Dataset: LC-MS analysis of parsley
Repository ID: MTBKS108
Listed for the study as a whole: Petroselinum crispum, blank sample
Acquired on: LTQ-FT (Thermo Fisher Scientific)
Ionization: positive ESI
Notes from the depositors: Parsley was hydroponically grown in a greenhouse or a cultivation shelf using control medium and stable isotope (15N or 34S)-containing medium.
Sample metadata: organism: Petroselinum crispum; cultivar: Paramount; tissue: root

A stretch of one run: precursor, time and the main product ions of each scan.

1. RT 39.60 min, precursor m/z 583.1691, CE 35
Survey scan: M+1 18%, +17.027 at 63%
[565.2554,1.00], [564.3090,0.21], [560.4238,0.18], [539.0800,0.37], [531.2777,0.16], [498.7269,0.17], [466.2026,0.14], [449.4272,0.24], [421.1496,0.31], [403.3205,0.18], [355.1552,0.15], [334.3347,0.14], [311.1096,0.19], [248.0098,0.17]

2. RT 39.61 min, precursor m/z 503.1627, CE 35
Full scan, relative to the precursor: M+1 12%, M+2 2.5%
[485.4237,0.11], [399.2475,0.61], [341.1400,0.05], [311.0471,1.00], [193.1078,0.17], [181.0633,0.09], [160.9353,0.06]

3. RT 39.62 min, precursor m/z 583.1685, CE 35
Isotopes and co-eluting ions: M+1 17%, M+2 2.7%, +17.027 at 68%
[565.1624,1.00], [564.4629,0.31], [563.4166,0.15], [539.2347,0.46], [501.4584,0.11], [450.4849,0.07], [432.2181,0.10], [421.4513,0.11], [419.1287,0.23], [417.1299,0.11], [403.2209,0.10], [359.4096,0.08], [297.3642,0.09], [247.1897,0.08]

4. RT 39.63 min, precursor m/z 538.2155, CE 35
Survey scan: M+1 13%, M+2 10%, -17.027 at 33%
[520.1782,1.00], [519.3631,0.31], [517.4534,0.59], [514.7045,0.30], [475.2156,0.35], [464.3923,0.83], [422.6769,0.31], [408.3293,0.37], [376.3586,0.39], [374.3796,0.28], [373.6839,0.28], [318.3370,0.26], [312.3755,0.37], [203.1815,0.52]

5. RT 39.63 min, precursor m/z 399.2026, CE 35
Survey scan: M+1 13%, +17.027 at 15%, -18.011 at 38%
[393.2042,0.09], [391.2325,0.08], [389.8327,0.37], [384.2690,0.07], [381.2598,1.00], [358.2439,0.08], [355.3955,0.10], [353.1953,0.66], [327.0920,0.07], [325.0915,0.21], [311.8998,0.08], [303.9305,0.08], [291.1120,0.12], [137.9086,0.07]

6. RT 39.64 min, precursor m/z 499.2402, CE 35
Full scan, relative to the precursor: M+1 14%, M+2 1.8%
[490.1823,0.20], [481.2414,1.00], [463.2573,0.14], [449.8607,0.09], [397.2351,0.22], [385.1738,0.11], [369.2303,0.12], [366.8539,0.16], [351.3085,0.25], [338.8702,0.20], [337.1094,0.14], [323.2518,0.16], [305.1788,0.10], [293.2664,0.10]

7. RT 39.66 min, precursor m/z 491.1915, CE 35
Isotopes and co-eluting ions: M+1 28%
[473.2934,0.34], [455.3141,0.38], [437.3202,0.14], [358.9520,0.11], [341.2059,0.46], [323.2654,1.00], [311.0744,0.61], [301.1544,0.10], [291.2601,0.15], [217.0734,0.25], [187.0049,0.20], [175.1199,0.17], [162.9857,0.75], [160.9520,0.48]

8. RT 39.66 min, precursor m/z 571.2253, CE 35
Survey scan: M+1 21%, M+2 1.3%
[553.2084,1.00], [552.4499,0.20], [534.7394,0.09], [521.3209,0.05], [509.4079,0.08], [425.1864,0.14], [406.9838,0.19], [395.2424,0.21], [389.1703,0.09], [377.0225,0.65], [359.0671,0.17], [323.0206,0.09], [305.2010,0.06], [231.0384,0.11]

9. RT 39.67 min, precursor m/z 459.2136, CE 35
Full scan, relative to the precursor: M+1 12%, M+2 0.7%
[441.3006,0.05], [427.2603,0.09], [413.1985,0.07], [251.1304,1.00]

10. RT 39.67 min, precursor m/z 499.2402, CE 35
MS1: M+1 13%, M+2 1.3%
[490.7740,0.38], [481.2463,1.00], [469.3092,0.14], [455.1908,0.14], [453.4189,0.09], [432.7132,0.10], [430.4099,0.10], [413.2585,0.18], [409.2286,0.10], [369.2968,0.09], [367.0595,0.07], [351.1793,0.13], [337.0649,0.28], [298.9534,0.07]

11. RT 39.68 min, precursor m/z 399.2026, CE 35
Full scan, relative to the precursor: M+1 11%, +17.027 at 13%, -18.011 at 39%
[389.8068,0.20], [387.3141,0.09], [381.2244,1.00], [380.2560,0.07], [363.2462,0.27], [355.6772,0.09], [353.0505,0.25], [340.2792,0.06], [254.9278,0.11], [237.0099,0.10], [193.1015,0.11], [183.9315,0.06], [177.9567,0.07], [166.8915,0.13]

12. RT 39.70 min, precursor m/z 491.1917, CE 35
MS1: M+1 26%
[473.3560,0.97], [455.4015,0.35], [361.4221,0.19], [343.2549,0.20], [341.2846,0.33], [323.2972,0.88], [311.0145,0.79], [301.3168,0.17], [293.1728,0.17], [291.2711,0.15], [216.9777,0.46], [187.1254,0.33], [163.0456,1.00], [160.9755,0.87]

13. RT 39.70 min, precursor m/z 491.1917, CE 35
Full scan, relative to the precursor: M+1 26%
[483.0021,0.23], [474.8364,0.21], [474.1430,0.86], [473.4824,0.22], [456.2290,0.81], [403.3522,0.24], [360.2256,0.22], [342.1631,0.66], [324.2196,0.91], [312.1158,0.48], [164.1210,0.23], [162.9704,1.00], [161.9917,0.25], [161.0912,0.23]

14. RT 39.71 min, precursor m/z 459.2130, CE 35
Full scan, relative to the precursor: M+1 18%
[427.3186,0.08], [413.2822,0.09], [251.1097,1.00]

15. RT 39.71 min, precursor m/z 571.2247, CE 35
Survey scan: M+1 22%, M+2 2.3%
[562.0005,0.08], [553.6589,0.27], [553.0436,1.00], [552.1721,0.36], [535.1691,0.16], [534.2424,0.10], [495.4383,0.07], [480.2429,0.08], [424.8416,0.24], [394.9968,0.27], [377.0767,0.73], [359.1133,0.35], [323.3652,0.10], [231.0662,0.22]

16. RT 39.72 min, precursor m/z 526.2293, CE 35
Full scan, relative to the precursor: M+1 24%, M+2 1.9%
[517.3193,0.53], [508.2928,0.55], [498.1562,0.24], [496.1557,0.17], [491.0710,0.21], [481.3646,0.23], [473.0848,0.13], [467.0145,0.12], [464.5228,0.15], [365.2551,1.00], [359.2929,0.12], [358.0590,0.26], [282.9875,0.19]

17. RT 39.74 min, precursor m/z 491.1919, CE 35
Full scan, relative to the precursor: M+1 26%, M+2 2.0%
[482.2519,0.34], [473.2619,1.00], [467.8188,0.23], [455.1592,0.45], [443.3326,0.22], [387.1819,0.21], [343.2421,0.34], [341.2382,0.86], [323.1016,0.72], [311.2776,0.63], [217.1296,0.27], [187.2033,0.32], [162.9417,0.93], [160.9185,0.40]

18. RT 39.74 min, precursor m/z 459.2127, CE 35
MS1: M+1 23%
[427.3600,0.07], [413.2225,0.12], [251.0652,1.00]

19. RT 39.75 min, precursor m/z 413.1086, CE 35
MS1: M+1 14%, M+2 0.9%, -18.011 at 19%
[395.2823,0.66], [381.1861,0.10], [351.2723,0.06], [327.2435,0.19], [309.2178,1.00], [251.2108,0.38], [131.0083,0.17]

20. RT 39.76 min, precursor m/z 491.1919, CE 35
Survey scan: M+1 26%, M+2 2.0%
[474.2662,1.00], [466.6815,0.14], [457.3079,0.21], [456.3404,0.44], [399.9451,0.36], [387.4198,0.16], [343.2432,0.15], [323.3981,0.17], [311.1692,0.23], [301.2818,0.16], [262.9661,0.14], [249.0083,0.13], [217.9718,0.20], [161.0620,0.15]

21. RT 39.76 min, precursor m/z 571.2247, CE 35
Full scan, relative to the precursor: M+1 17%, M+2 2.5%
[553.2604,1.00], [552.5189,0.34], [551.4677,0.08], [535.1458,0.09], [534.4120,0.08], [481.2934,0.10], [457.3110,0.08], [441.2324,0.09], [425.0605,0.18], [406.9065,0.14], [395.1684,0.20], [376.9592,0.67], [356.9538,0.14], [230.9492,0.26]

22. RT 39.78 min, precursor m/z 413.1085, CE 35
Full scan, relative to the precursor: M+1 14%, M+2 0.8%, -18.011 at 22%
[395.0761,0.82], [381.2404,0.16], [351.2671,0.09], [327.2017,0.25], [309.2356,1.00], [251.1249,0.48], [192.9328,0.04], [130.9942,0.25]

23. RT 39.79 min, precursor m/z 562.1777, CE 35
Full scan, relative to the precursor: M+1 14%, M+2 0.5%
[543.2091,0.05], [412.8049,0.54], [394.9897,1.00], [380.9257,0.06], [377.0950,0.20], [345.1256,0.12]

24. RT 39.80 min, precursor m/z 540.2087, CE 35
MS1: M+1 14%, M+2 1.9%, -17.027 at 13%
[525.3571,1.00], [523.9468,0.83], [521.9351,0.48], [521.2914,0.48], [511.7342,0.74], [494.3487,0.82], [452.0212,0.41], [433.1097,0.34], [412.3168,0.55], [408.0326,0.34], [404.0210,0.38], [378.3196,0.58], [332.3982,0.41]

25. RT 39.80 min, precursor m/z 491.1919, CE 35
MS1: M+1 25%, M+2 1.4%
[483.6797,0.51], [474.1966,1.00], [473.2299,0.77], [468.2926,0.69], [444.0964,0.56], [424.3357,0.36], [362.2249,0.56], [358.4370,0.36], [344.3159,0.51], [342.4003,0.36], [324.2836,0.82], [323.1731,0.72], [272.2534,0.33], [162.9414,0.51]

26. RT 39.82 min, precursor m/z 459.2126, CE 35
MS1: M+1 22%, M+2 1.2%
[428.2645,0.07], [427.2976,0.07], [414.1839,0.09], [413.2256,0.07], [252.1750,0.49], [251.1460,1.00]

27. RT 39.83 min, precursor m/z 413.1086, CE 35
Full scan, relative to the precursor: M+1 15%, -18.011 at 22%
[395.2615,0.67], [394.4824,0.12], [381.1944,0.16], [377.1481,0.05], [369.3160,0.05], [351.3537,0.11], [327.2489,0.20], [309.1123,1.00], [291.1904,0.04], [251.1570,0.64], [131.0475,0.29]

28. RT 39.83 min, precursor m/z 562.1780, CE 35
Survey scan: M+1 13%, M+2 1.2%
[543.2421,0.04], [412.8223,0.60], [395.0181,1.00], [381.0357,0.05], [377.1468,0.17], [345.0486,0.12]

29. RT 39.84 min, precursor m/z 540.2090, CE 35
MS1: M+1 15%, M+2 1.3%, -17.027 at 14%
[525.3476,1.00], [523.5904,0.15], [522.1528,0.20], [509.7043,0.13], [504.2524,0.14], [480.4229,0.11], [465.2932,0.14], [428.2576,0.38], [403.4532,0.17], [401.9036,0.15], [378.1135,0.13], [341.2982,0.26], [281.2846,0.12], [264.2154,0.17]

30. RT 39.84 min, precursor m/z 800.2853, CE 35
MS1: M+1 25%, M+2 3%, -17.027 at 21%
[697.8371,0.06], [667.9935,0.11], [532.1649,0.06], [458.9818,0.25], [441.0183,0.13], [422.9531,0.09], [410.9385,0.67], [393.0068,1.00], [375.2865,0.06], [374.6848,0.21], [357.1643,0.08], [319.1636,0.31], [249.0229,0.23], [230.8873,0.18]

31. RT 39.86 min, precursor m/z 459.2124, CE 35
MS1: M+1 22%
[428.3662,0.04], [427.2668,0.08], [414.2087,0.04], [413.1852,0.08], [252.0916,0.31], [251.0808,1.00]

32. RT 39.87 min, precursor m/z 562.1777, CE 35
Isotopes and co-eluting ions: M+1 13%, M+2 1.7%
[543.2626,0.05], [412.8407,0.68], [395.1592,1.00], [381.0546,0.06], [377.1890,0.21], [358.9611,0.06], [345.1056,0.14]

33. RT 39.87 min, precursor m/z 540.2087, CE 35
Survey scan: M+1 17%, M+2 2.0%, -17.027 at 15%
[531.1040,0.11], [525.3724,1.00], [522.4035,0.35], [521.5102,0.58], [494.2497,0.14], [480.5049,0.27], [476.5223,0.15], [474.1349,0.12], [459.3282,0.30], [430.1661,0.15], [372.8274,0.21], [362.7519,0.14], [357.8425,0.15], [189.0927,0.23]

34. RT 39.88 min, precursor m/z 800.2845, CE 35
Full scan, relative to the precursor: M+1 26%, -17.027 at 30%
[782.4744,0.06], [767.5449,0.05], [519.3188,0.05], [459.0614,0.14], [440.9918,0.22], [410.9084,1.00], [405.0967,0.09], [392.9749,0.98], [375.0604,0.43], [357.0385,0.10], [319.1847,0.25], [273.2352,0.08], [249.0112,0.09], [230.8622,0.17]

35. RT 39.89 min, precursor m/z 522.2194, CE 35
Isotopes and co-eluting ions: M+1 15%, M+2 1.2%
[503.3156,0.94], [456.7092,0.58], [427.8059,0.31], [416.4273,0.50], [415.1550,0.33], [398.2877,0.28], [382.4388,0.94], [366.3457,0.67], [364.1128,0.33], [360.1753,0.33], [311.3632,0.25], [229.0425,0.44], [185.0430,0.25], [181.0034,1.00]

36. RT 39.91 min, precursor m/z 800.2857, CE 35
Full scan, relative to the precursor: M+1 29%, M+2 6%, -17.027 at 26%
[781.4051,0.10], [754.1292,0.10], [648.5136,0.10], [537.2194,0.09], [459.0454,0.22], [441.0114,0.49], [423.1023,0.12], [410.9167,0.95], [392.9615,1.00], [374.9696,0.37], [319.1706,0.31], [273.1831,0.15], [249.1530,0.15], [230.9793,0.32]

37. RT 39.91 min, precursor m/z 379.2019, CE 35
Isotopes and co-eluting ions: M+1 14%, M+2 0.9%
[305.2347,0.57], [235.0479,1.00]

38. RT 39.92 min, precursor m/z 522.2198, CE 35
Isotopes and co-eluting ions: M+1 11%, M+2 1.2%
[504.2810,1.00], [498.9932,0.28], [486.2579,0.62], [484.0586,0.18], [480.0226,0.25], [468.2606,0.22], [465.1801,0.23], [429.3034,0.31], [398.2631,0.43], [381.9844,0.28], [381.0226,0.34], [311.1979,0.19], [305.3184,0.17], [298.0980,0.22]

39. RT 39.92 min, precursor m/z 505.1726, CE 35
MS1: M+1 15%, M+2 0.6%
[496.3656,0.05], [487.2568,0.57], [469.1603,0.08], [462.9566,0.05], [461.2639,0.18], [459.3205,0.33], [446.1973,0.07], [355.0853,0.04], [297.0814,0.04], [263.0921,1.00], [257.2149,0.10], [183.1312,0.04], [177.0155,0.10]

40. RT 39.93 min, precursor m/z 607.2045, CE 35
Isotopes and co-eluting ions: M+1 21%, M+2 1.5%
[589.2952,1.00], [588.2963,0.47], [578.7501,0.11], [571.3837,0.28], [570.7454,0.08], [570.0174,0.14], [561.1581,0.56], [531.4611,0.08], [475.2924,0.09], [459.2768,0.30], [458.5549,0.15], [441.3119,0.08], [440.3529,0.20], [383.1176,0.07]

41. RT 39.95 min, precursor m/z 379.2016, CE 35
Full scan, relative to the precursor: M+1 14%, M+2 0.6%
[305.0745,0.61], [235.1075,1.00]

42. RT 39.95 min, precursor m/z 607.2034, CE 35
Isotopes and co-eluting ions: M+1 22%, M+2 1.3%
[589.3166,1.00], [588.2393,0.99], [578.2482,0.11], [571.3886,0.26], [570.5096,0.42], [561.1202,0.91], [558.9011,0.20], [531.3253,0.12], [515.5854,0.14], [485.2906,0.12], [459.2276,0.12], [458.1353,0.21], [440.4064,0.19], [439.4592,0.15]

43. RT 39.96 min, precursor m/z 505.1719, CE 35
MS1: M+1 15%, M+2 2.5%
[487.3139,0.24], [469.1449,0.05], [458.8307,0.15], [439.8841,0.05], [425.2873,0.09], [424.3957,0.08], [415.2657,0.06], [375.1896,0.05], [357.1805,0.04], [343.2714,0.06], [313.1667,0.05], [263.1459,1.00]

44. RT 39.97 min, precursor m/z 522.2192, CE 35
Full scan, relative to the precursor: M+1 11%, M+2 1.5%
[504.0726,1.00], [498.3619,0.30], [430.2944,0.39], [412.3974,0.37], [397.0138,0.15], [392.2043,0.23], [381.2502,0.18], [355.2253,0.13], [345.4132,0.16], [341.3506,0.38], [337.9009,0.19], [237.0772,0.28]

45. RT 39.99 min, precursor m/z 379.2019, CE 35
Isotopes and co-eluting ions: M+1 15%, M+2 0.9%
[305.1799,0.58], [235.1152,1.00]

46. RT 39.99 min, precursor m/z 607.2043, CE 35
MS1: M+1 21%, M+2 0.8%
[589.1914,1.00], [588.2075,0.54], [571.3053,0.52], [570.3757,0.25], [561.1013,0.39], [559.2410,0.10], [540.5695,0.12], [476.7993,0.09], [459.1702,0.37], [458.4978,0.25], [441.2675,0.11], [440.4160,0.18], [431.2764,0.17], [323.1581,0.11]

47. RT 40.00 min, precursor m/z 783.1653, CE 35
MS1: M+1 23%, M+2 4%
[765.1381,0.06], [535.1184,1.00], [517.1948,0.07], [329.2007,0.05], [287.1599,0.31]

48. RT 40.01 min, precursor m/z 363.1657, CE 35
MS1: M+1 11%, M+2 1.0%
[354.3688,0.13], [345.2099,1.00], [335.3080,0.08], [317.2238,0.10], [298.9066,0.04], [200.9309,0.09], [183.0029,0.27]

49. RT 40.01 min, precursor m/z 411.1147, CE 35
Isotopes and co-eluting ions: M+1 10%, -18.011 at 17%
[402.1289,0.15], [393.0097,0.69], [365.1673,0.05], [330.1944,0.07], [325.0591,0.05], [287.0991,1.00], [267.2568,0.06], [231.1971,0.05]

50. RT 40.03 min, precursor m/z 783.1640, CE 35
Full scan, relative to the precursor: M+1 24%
[577.2513,0.05], [535.2316,1.00], [517.2750,0.08], [329.1057,0.05], [287.1224,0.31]

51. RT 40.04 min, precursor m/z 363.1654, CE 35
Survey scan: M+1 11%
[354.1562,0.11], [345.1520,1.00], [342.3060,0.06], [335.2353,0.15], [317.3329,0.22], [309.0391,0.05], [287.1504,0.04], [201.0153,0.10], [183.0447,0.32], [164.9997,0.05]

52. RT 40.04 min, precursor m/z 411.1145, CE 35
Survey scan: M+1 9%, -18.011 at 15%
[402.1335,0.10], [398.6672,0.09], [393.1793,0.99], [383.3056,0.06], [371.2343,0.04], [367.2696,0.07], [364.7393,0.05], [359.2683,0.06], [337.3061,0.11], [289.1974,0.10], [287.2020,1.00], [271.0222,0.05], [249.3157,0.05], [231.2013,0.04]

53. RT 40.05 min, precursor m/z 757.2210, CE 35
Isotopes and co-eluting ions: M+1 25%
[625.2856,1.00], [595.2831,0.15], [463.2472,0.46], [301.0760,0.05]

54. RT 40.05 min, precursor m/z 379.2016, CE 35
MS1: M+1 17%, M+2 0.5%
[306.2617,0.27], [305.1463,0.59], [236.1157,0.31], [235.1451,1.00]

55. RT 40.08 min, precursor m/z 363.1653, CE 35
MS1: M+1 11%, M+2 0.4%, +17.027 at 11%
[354.2601,0.09], [345.2018,1.00], [317.2201,0.07], [200.9885,0.09], [182.9664,0.21]

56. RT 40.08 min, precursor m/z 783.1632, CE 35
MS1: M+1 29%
[577.2230,0.04], [535.1920,1.00], [517.2551,0.08], [329.1385,0.05], [287.1845,0.28]

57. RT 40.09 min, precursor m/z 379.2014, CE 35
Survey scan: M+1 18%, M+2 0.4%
[306.1791,0.30], [305.1156,0.54], [236.1812,0.36], [235.1184,1.00]

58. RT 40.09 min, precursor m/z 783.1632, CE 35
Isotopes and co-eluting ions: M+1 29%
[765.1955,0.06], [577.1788,0.06], [536.2199,0.25], [535.1240,1.00], [517.2153,0.06], [329.2007,0.06], [288.1247,0.05], [287.0802,0.27]

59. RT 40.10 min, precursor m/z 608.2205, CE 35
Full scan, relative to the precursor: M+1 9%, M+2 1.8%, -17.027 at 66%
[598.7749,0.11], [590.8641,0.54], [590.2314,0.51], [589.3474,0.26], [572.4515,0.22], [501.1932,0.07], [498.9413,0.07], [451.2595,0.06], [428.8870,0.22], [410.9346,1.00], [392.9754,0.56], [375.0260,0.30], [311.2400,0.08], [231.1014,0.08]

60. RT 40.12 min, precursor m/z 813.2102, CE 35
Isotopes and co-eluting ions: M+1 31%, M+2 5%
[781.5324,0.14], [727.1564,0.15], [681.2237,1.00], [651.2755,0.08], [637.2707,0.08], [595.2233,0.12], [565.0964,0.04], [519.2371,0.10], [433.1909,0.84], [271.0594,0.62]

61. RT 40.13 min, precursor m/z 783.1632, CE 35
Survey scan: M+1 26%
[765.1199,0.06], [536.2322,0.29], [535.1568,1.00], [517.1921,0.04], [329.1776,0.07], [288.0803,0.07], [287.0840,0.24]

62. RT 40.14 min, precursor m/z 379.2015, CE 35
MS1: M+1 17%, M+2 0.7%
[306.2558,0.27], [305.2253,0.60], [236.1017,0.39], [235.1194,1.00]

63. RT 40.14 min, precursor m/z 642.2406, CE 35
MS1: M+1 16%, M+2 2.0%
[623.9656,0.31], [606.8036,1.00], [559.3703,0.16], [558.6996,0.47], [556.6347,0.07], [555.8856,0.09], [479.0098,0.09], [463.8877,0.09], [436.3451,0.09], [429.2114,0.08], [395.3461,0.10], [379.2310,0.26], [341.2195,0.10], [191.0585,0.09]

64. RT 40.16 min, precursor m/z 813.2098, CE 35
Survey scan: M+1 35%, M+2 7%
[781.4862,0.05], [727.2014,0.11], [681.2069,1.00], [651.3109,0.08], [637.2947,0.08], [595.0865,0.11], [519.2027,0.10], [433.1444,0.85], [271.0670,0.62]

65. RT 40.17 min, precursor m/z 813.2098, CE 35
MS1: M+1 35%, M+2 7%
[781.3568,0.08], [727.1046,0.10], [682.2625,0.25], [681.1700,1.00], [651.2006,0.08], [637.2275,0.06], [595.1393,0.09], [519.1965,0.10], [434.2295,0.16], [433.1508,0.79], [272.2120,0.07], [271.0871,0.55]

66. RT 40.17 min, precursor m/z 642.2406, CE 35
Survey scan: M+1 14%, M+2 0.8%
[633.0223,0.19], [624.3050,0.66], [606.2480,0.67], [597.4408,0.21], [594.8788,0.23], [589.3751,0.26], [567.2863,0.23], [558.7699,1.00], [556.1975,0.53], [480.2651,0.37], [465.0844,0.63], [464.1405,0.20], [379.2277,0.43], [337.3961,0.20]

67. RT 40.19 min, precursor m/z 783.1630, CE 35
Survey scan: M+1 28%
[766.2089,0.04], [765.2014,0.06], [577.0984,0.05], [559.1404,0.05], [536.1597,0.48], [535.1689,1.00], [517.2700,0.06], [288.1924,0.12], [287.0945,0.43]

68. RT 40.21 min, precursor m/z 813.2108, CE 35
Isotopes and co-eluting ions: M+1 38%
[727.1771,0.11], [681.1711,1.00], [651.2167,0.09], [637.2433,0.06], [595.2161,0.09], [519.2519,0.09], [433.1607,0.84], [271.0836,0.61]

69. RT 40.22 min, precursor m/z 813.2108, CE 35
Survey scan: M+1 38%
[781.3644,0.05], [727.1144,0.12], [682.2852,0.18], [681.1778,1.00], [651.2172,0.07], [637.1703,0.07], [595.1143,0.09], [519.1695,0.10], [434.2094,0.12], [433.1920,0.77], [272.1465,0.06], [271.0854,0.60]

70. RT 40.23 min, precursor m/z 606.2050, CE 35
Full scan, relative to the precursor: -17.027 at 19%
[588.4282,1.00], [587.2053,0.95], [570.4987,0.24], [569.3576,0.34], [458.4283,0.10], [457.3672,0.22], [439.2507,0.22], [426.7169,0.16], [410.9368,0.48], [409.2158,0.12], [392.9505,0.52], [375.1085,0.13], [249.0233,0.14], [231.0178,0.19]

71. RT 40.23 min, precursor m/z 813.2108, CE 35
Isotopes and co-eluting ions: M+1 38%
[782.4504,0.08], [728.1826,0.16], [683.2199,0.29], [682.2596,1.00], [681.3582,0.27], [652.3314,0.08], [638.2692,0.06], [596.1321,0.08], [520.1808,0.09], [435.2104,0.16], [434.1785,0.61], [433.1363,0.47], [272.0821,0.32], [271.0825,0.49]

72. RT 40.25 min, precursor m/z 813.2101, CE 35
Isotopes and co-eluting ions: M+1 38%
[727.1175,0.12], [682.2829,0.15], [681.1832,1.00], [651.2083,0.08], [637.1967,0.07], [595.1275,0.10], [565.2115,0.04], [519.1808,0.09], [434.1750,0.11], [433.1163,0.80], [272.2191,0.05], [271.1012,0.58]

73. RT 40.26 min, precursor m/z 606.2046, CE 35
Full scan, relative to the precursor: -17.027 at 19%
[589.0986,0.11], [588.3139,1.00], [587.1976,0.77], [570.3685,0.22], [569.4158,0.24], [457.1848,0.11], [427.0864,0.13], [410.9384,0.87], [408.8087,0.27], [392.9731,0.44], [391.2972,0.08], [374.9841,0.09], [277.0415,0.10], [231.1021,0.29]

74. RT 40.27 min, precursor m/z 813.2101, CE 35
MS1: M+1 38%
[728.2509,0.15], [683.2626,0.63], [682.2224,1.00], [681.4109,0.34], [652.2607,0.09], [638.2524,0.07], [596.1566,0.07], [520.2726,0.08], [435.2255,0.24], [434.1331,0.69], [433.1712,0.57], [273.1726,0.10], [272.0662,0.41], [271.0540,0.62]

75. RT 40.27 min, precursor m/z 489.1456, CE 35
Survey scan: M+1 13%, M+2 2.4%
[471.3127,0.09], [413.0726,0.14], [359.1695,1.00], [341.0022,0.07], [255.1071,0.05], [211.0775,0.19]

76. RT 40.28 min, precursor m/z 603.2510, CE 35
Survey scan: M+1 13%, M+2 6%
[585.2365,1.00], [567.2375,0.77], [549.4047,0.12], [473.2418,0.05], [455.3181,0.06], [437.2331,0.20], [419.3171,0.07], [387.2130,0.07], [311.1290,0.19]

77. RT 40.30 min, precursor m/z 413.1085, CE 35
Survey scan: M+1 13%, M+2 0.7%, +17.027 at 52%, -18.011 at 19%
[403.9318,0.14], [395.2849,1.00], [394.4856,0.25], [389.3636,0.05], [377.0834,0.14], [369.3670,0.07], [367.1517,0.07], [309.1037,0.08], [281.1692,0.05], [271.2047,0.09], [251.1784,0.07], [233.0916,0.07]

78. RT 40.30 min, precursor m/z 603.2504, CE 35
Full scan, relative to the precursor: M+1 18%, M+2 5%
[585.1694,1.00], [567.2601,0.79], [549.3740,0.12], [455.2565,0.12], [437.3263,0.23], [419.2407,0.07], [311.1357,0.16], [239.2122,0.05]

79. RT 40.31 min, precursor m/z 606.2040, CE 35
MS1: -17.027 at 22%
[588.9120,0.56], [588.2282,0.63], [587.2330,1.00], [569.3190,0.37], [426.8408,0.18], [410.9557,0.94], [410.2555,0.12], [409.2246,0.25], [393.0978,0.44], [391.1796,0.12], [374.9782,0.23], [311.1655,0.12], [249.0430,0.16], [230.9585,0.21]

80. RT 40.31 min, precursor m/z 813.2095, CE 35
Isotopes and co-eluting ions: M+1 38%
[728.1135,0.12], [683.2482,0.29], [682.2191,1.00], [681.2936,0.23], [652.2664,0.08], [638.2331,0.09], [596.2571,0.06], [566.1772,0.05], [520.1708,0.05], [435.2332,0.14], [434.1330,0.64], [433.1634,0.44], [272.1197,0.36], [271.0876,0.43]

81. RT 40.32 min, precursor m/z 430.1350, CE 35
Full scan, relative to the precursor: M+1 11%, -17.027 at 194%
[412.8747,0.57], [411.3546,0.07], [395.0371,1.00], [377.0779,0.12]

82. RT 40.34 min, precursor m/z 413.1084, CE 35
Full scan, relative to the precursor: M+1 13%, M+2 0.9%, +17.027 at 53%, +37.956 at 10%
[395.1094,1.00], [377.0915,0.09], [205.0729,0.04]

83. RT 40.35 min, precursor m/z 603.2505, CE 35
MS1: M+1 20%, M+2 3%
[585.2183,1.00], [567.2958,0.88], [549.3405,0.11], [455.3942,0.06], [437.3203,0.22], [419.2095,0.08], [311.1954,0.24]

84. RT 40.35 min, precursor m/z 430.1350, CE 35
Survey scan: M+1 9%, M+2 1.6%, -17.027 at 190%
[412.8584,0.63], [411.4107,0.06], [394.9914,1.00], [377.0297,0.13], [358.9974,0.04]

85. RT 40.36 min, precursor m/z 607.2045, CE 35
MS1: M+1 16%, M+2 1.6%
[589.4689,1.00], [588.4260,0.87], [571.6561,0.12], [570.5233,0.10], [563.3874,0.18], [485.2800,0.11], [431.1915,0.09], [411.7961,0.44], [409.0717,0.14], [394.0640,0.15], [393.0114,0.48], [391.1031,0.10], [271.0670,0.10], [231.1312,0.26]

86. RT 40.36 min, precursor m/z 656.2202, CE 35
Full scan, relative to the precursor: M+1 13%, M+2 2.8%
[638.2078,0.61], [637.4730,1.00], [636.8448,0.22], [625.2057,0.27], [620.6389,0.21], [615.2606,0.32], [602.3007,0.20], [590.8136,0.15], [590.0599,0.27], [573.1313,0.73], [572.2744,0.24], [410.2726,0.18], [379.1226,0.83], [191.0600,0.32]

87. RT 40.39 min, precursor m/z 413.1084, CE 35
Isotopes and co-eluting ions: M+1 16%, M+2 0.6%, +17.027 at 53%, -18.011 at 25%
[395.0953,1.00], [383.0979,0.04], [377.1944,0.13], [367.1464,0.08], [271.2883,0.06], [251.1309,0.10], [205.0938,0.05], [188.8648,0.05]

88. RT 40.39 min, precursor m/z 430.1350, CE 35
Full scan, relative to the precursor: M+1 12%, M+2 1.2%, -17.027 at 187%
[412.8633,0.62], [412.1601,0.07], [411.1539,0.04], [395.0082,1.00], [377.1547,0.13]

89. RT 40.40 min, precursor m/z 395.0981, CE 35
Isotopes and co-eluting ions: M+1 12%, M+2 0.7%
[377.1448,1.00], [359.3190,0.08], [341.1242,0.05], [272.9627,0.08], [255.1296,0.35], [237.1785,0.05], [231.0364,0.35], [213.0964,0.19], [188.9940,0.38], [187.1081,0.12], [171.0556,0.09], [147.0233,0.84], [126.8563,0.05]

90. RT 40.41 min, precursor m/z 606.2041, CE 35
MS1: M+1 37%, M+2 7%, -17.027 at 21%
[590.0110,0.16], [589.2389,1.00], [588.2918,0.57], [571.6110,0.24], [560.8726,0.14], [467.1812,0.12], [411.8755,0.29], [411.0598,0.57], [410.4069,0.12], [409.1800,0.19], [392.9647,0.28], [374.7675,0.18], [361.3265,0.11], [231.1077,0.26]

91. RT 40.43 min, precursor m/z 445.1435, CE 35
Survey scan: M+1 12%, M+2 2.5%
[253.0036,1.00], [193.1325,0.16], [161.1098,0.05]
